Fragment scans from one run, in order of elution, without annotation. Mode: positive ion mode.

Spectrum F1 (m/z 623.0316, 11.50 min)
<peaks>
540.0049 (100);
623.0355 (77);
477.9965 (31);
558.0158 (27);
393.9693 (21);
476.0000 (18);
455.9772 (16);
269.9321 (15);
541.0323 (13);
286.9334 (13);
395.9671 (12);
539.0137 (11);
416.9466 (11);
457.9815 (11);
476.9952 (11);
349.9681 (11);
413.9737 (11);
289.9402 (11)
</peaks>

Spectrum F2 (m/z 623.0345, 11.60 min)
<peaks>
623.0347 (100);
540.0042 (93);
477.9944 (43);
393.9708 (36);
558.0125 (31);
415.9783 (30);
621.4268 (21);
395.9692 (20);
476.0019 (20);
413.9754 (18);
411.9757 (16);
352.9465 (14);
309.9575 (13);
455.9811 (13);
331.9572 (12);
285.9464 (12);
254.9316 (11);
287.9425 (11)
</peaks>

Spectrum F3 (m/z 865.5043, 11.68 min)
<peaks>
865.5081 (100);
583.2551 (13);
609.2615 (12);
593.5049 (11);
592.2707 (9);
270.9845 (9);
584.2725 (7);
245.0697 (7);
330.0986 (7);
335.1849 (7);
591.4860 (7);
156.1417 (6);
269.1425 (6);
353.2744 (6)
</peaks>

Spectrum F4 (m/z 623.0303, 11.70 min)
<peaks>
540.0078 (100);
623.0354 (72);
455.9857 (33);
477.9922 (32);
558.0151 (30);
291.9388 (25);
393.9629 (19);
333.9507 (13);
541.0106 (12);
250.9140 (12);
475.9974 (11);
225.0909 (11);
457.9962 (10);
289.9410 (10);
105.9836 (8);
235.2169 (8);
145.1054 (8);
396.9386 (8)
</peaks>

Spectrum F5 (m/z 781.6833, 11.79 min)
<peaks>
184.0736 (100);
149.1297 (11);
109.1022 (10);
161.1319 (9);
203.1786 (9);
185.0805 (9);
119.0908 (8);
217.1958 (7);
333.2640 (7);
189.1541 (7);
123.1219 (7);
157.1041 (6);
177.1652 (5);
231.2108 (5);
781.6949 (5);
299.2779 (5);
159.1164 (5);
185.1331 (5)
</peaks>

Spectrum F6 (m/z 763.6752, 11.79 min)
<peaks>
195.0019 (100);
593.4532 (12);
573.4875 (10);
571.4694 (5);
95.0851 (4);
572.4811 (4);
189.1614 (4);
283.2405 (3);
147.1174 (3)
</peaks>

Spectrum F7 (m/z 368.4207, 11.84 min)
<peaks>
285.0129 (100);
167.1093 (99);
155.1405 (94);
280.1679 (88);
303.9065 (86);
220.1669 (77)
</peaks>

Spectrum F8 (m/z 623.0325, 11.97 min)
<peaks>
623.0350 (100);
540.0077 (64);
477.9830 (35);
455.9902 (32);
475.9861 (27);
393.9707 (27);
558.0095 (25);
287.9458 (22);
391.9673 (21);
289.9414 (20);
541.0039 (18);
245.9326 (16);
205.1459 (16);
415.9636 (16);
333.9634 (14);
373.9661 (14);
149.1313 (14);
558.9797 (14)
</peaks>

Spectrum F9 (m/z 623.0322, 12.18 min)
<peaks>
540.0071 (100);
623.0316 (98);
477.9896 (42);
558.0168 (32);
475.9940 (29);
393.9715 (22);
455.9879 (21);
413.9774 (14);
415.9748 (12);
541.0100 (12);
331.9528 (10);
351.9612 (9);
289.9438 (6);
353.9597 (5);
395.9658 (5);
373.9628 (5);
269.9366 (5);
290.9279 (5)
</peaks>

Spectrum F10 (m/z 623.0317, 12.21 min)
<peaks>
540.0049 (100);
623.0311 (86);
477.9901 (41);
558.0168 (41);
475.9943 (37);
393.9695 (28);
455.9858 (26);
413.9799 (24);
415.9722 (22);
541.0093 (17);
331.9549 (12);
351.9633 (10);
457.9841 (9);
373.9656 (8);
349.9662 (7);
245.9389 (6);
206.9680 (6);
476.9946 (6)
</peaks>

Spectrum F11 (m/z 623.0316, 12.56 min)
<peaks>
540.0054 (100);
623.0312 (97);
477.9892 (38);
558.0161 (35);
393.9706 (25);
475.9930 (24);
455.9866 (18);
413.9764 (16);
331.9538 (14);
415.9715 (13);
541.0080 (10);
351.9592 (9);
289.9432 (7);
457.9814 (7);
478.9883 (6);
353.9552 (5);
373.9635 (5);
269.9371 (5)
</peaks>

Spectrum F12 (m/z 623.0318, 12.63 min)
<peaks>
540.0062 (100);
623.0310 (94);
477.9884 (35);
558.0156 (31);
475.9939 (22);
393.9706 (18);
455.9860 (15);
413.9762 (13);
415.9714 (13);
331.9547 (10);
541.0082 (10);
351.9601 (8);
289.9421 (7);
457.9838 (6);
353.9545 (5);
478.9893 (4);
333.9482 (4);
269.9349 (4)
</peaks>

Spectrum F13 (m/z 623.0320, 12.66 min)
<peaks>
623.0304 (100);
540.0056 (94);
477.9898 (41);
558.0170 (30);
393.9706 (24);
475.9933 (24);
455.9861 (18);
415.9715 (14);
413.9762 (12);
541.0072 (11);
331.9546 (10);
351.9610 (8);
559.0208 (6);
289.9427 (6);
457.9828 (5);
353.9564 (5);
478.9877 (5);
373.9630 (5)
</peaks>

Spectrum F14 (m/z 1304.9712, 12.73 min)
<peaks>
701.9646 (100);
703.9611 (45);
622.0278 (32);
1304.9735 (25);
683.9596 (23);
702.9590 (17);
724.9973 (10);
623.0615 (9);
707.8041 (9);
685.9603 (9);
704.9592 (8);
1122.0426 (8);
843.9865 (7);
1174.6089 (7);
199.8813 (7);
889.4421 (6);
228.9340 (6);
711.9690 (6)
</peaks>

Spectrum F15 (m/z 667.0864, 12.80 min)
<peaks>
622.0293 (100);
623.0311 (14);
540.0020 (11);
558.0165 (3)
</peaks>

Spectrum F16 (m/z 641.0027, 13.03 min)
<peaks>
602.0270 (100);
640.9959 (24);
332.0605 (21);
540.0079 (19);
572.8954 (19);
526.9865 (18);
138.9875 (18);
428.7932 (17);
432.8486 (17);
432.0786 (15);
406.7790 (14);
514.7300 (14)
</peaks>

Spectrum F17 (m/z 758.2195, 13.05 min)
<peaks>
299.0608 (100);
359.0296 (56);
239.0945 (43);
429.0854 (25);
225.0435 (21);
167.0591 (21);
622.0275 (17);
415.0386 (14);
285.0105 (13);
564.0189 (13);
240.0923 (12);
356.0707 (10);
301.0579 (10);
417.0341 (9);
300.0603 (9);
663.8256 (9);
140.0673 (8);
221.0826 (8)
</peaks>

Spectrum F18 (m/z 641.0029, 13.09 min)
<peaks>
602.0150 (100);
427.1411 (16);
472.4233 (16);
622.0291 (16);
365.1854 (15);
537.7933 (15);
361.1734 (15);
603.0411 (14);
350.9467 (14);
480.8337 (14);
539.9969 (13);
374.9664 (13)
</peaks>

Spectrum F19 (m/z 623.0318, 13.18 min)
<peaks>
623.0319 (100);
540.0062 (93);
477.9893 (35);
558.0176 (32);
475.9932 (21);
455.9870 (21);
393.9704 (21);
413.9776 (15);
415.9733 (11);
331.9547 (11);
541.0062 (9);
351.9585 (7);
457.9824 (7);
289.9434 (5);
290.9283 (5);
478.9855 (5);
329.9567 (4);
395.9636 (4)
</peaks>

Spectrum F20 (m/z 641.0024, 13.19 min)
<peaks>
602.0254 (100);
318.9379 (25);
603.0155 (23);
439.0284 (23);
225.9319 (21);
383.0401 (21);
539.0259 (20);
455.9990 (17);
469.9366 (17)
</peaks>

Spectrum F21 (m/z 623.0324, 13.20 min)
<peaks>
540.0066 (100);
623.0316 (96);
477.9886 (42);
558.0156 (33);
475.9939 (22);
393.9710 (20);
455.9875 (20);
413.9779 (15);
415.9721 (14);
331.9541 (11);
541.0096 (9);
351.9602 (8);
457.9806 (6);
290.9273 (5);
289.9431 (5);
395.9676 (4);
373.9647 (4);
274.9317 (4)
</peaks>

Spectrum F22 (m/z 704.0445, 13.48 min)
<peaks>
644.0099 (100);
645.0187 (12);
686.0047 (8);
526.7271 (7);
299.0617 (6);
622.0154 (6);
303.0308 (5);
602.0057 (5);
207.0264 (5);
352.9174 (5)
</peaks>

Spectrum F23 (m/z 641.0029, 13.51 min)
<peaks>
602.0306 (100);
640.9980 (87);
488.7912 (59);
598.0555 (55);
455.9897 (53);
528.8419 (52);
287.9247 (46);
462.7936 (43);
486.9049 (42);
630.9920 (41);
524.5403 (41)
</peaks>

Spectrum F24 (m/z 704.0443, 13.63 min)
<peaks>
644.0113 (100);
645.0190 (13);
602.0224 (8);
429.0948 (6);
646.0241 (6);
622.0356 (6);
337.0309 (6);
272.0424 (5);
395.1980 (5);
547.1286 (5);
602.1266 (5);
559.0356 (5);
173.1295 (5);
244.0998 (5);
512.9448 (5);
685.9915 (5)
</peaks>

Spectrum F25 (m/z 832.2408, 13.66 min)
<peaks>
355.0704 (100);
299.0607 (62);
239.0960 (62);
357.0623 (28);
167.0548 (28);
356.0750 (23);
225.0453 (19);
415.0284 (18);
285.0127 (18);
300.0624 (17);
359.0273 (16);
373.0782 (16);
418.9966 (14);
360.0232 (13);
240.0937 (12);
281.0538 (12);
430.0969 (11);
429.0833 (11)
</peaks>

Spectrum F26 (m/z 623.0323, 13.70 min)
<peaks>
540.0059 (100);
623.0320 (89);
477.9897 (44);
558.0171 (37);
393.9703 (26);
475.9924 (25);
455.9865 (23);
415.9734 (16);
413.9775 (14);
331.9522 (13);
541.0089 (13);
351.9611 (10);
457.9831 (8);
289.9434 (6);
353.9548 (5);
478.9885 (5);
287.9490 (5);
269.9359 (5)
</peaks>

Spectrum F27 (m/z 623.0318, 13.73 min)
<peaks>
540.0066 (100);
623.0327 (99);
477.9897 (41);
558.0170 (37);
393.9712 (22);
475.9938 (22);
455.9872 (20);
413.9775 (16);
415.9735 (14);
331.9527 (13);
541.0114 (11);
351.9606 (9);
457.9842 (6);
353.9587 (6);
289.9432 (5);
333.9489 (5);
373.9651 (5);
478.9915 (4)
</peaks>

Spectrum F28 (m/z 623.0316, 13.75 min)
<peaks>
540.0057 (100);
623.0318 (95);
477.9890 (39);
558.0153 (34);
393.9711 (23);
475.9923 (22);
455.9863 (16);
415.9725 (15);
413.9763 (13);
541.0119 (12);
331.9543 (10);
351.9607 (7);
289.9420 (6);
457.9831 (6);
353.9550 (5);
269.9375 (5);
291.9408 (5);
395.9673 (4)
</peaks>

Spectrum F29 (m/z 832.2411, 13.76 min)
<peaks>
239.0926 (100);
299.0631 (77);
355.0677 (62);
359.0252 (41);
357.0665 (33);
285.0086 (31);
225.0437 (29);
356.0798 (23);
167.0559 (20);
415.0377 (19);
300.0622 (19);
418.9981 (19);
221.0794 (15);
373.0837 (15);
241.0900 (15);
149.0433 (14);
281.0522 (13);
168.0598 (12)
</peaks>

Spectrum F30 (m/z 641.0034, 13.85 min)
<peaks>
602.0251 (100);
603.0322 (47);
622.0185 (47);
283.9803 (44);
604.7464 (41);
339.2256 (41);
187.9620 (38);
267.8665 (37);
410.8370 (32);
641.0053 (31);
280.9145 (30);
432.9986 (30);
477.9877 (30)
</peaks>

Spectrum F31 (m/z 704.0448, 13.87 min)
<peaks>
644.0101 (100);
602.0198 (19);
645.0153 (15);
646.0159 (10);
622.0424 (9);
233.0782 (8);
360.0663 (6);
386.9067 (6);
491.8873 (6);
603.0352 (6);
176.0670 (5);
545.8436 (5)
</peaks>

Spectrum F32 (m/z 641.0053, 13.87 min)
<peaks>
602.0342 (100);
504.8393 (39);
330.9525 (26);
622.0267 (24);
373.8925 (23);
487.9860 (23);
159.1117 (22)
</peaks>

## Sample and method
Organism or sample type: Acer (maple)
Mass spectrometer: maXis
Sample: method: C18 reversed phase LC, maXis Q-TOF, ESI positive; extract: dichloromethane-methanol (2:1); material: maple leaves
Project: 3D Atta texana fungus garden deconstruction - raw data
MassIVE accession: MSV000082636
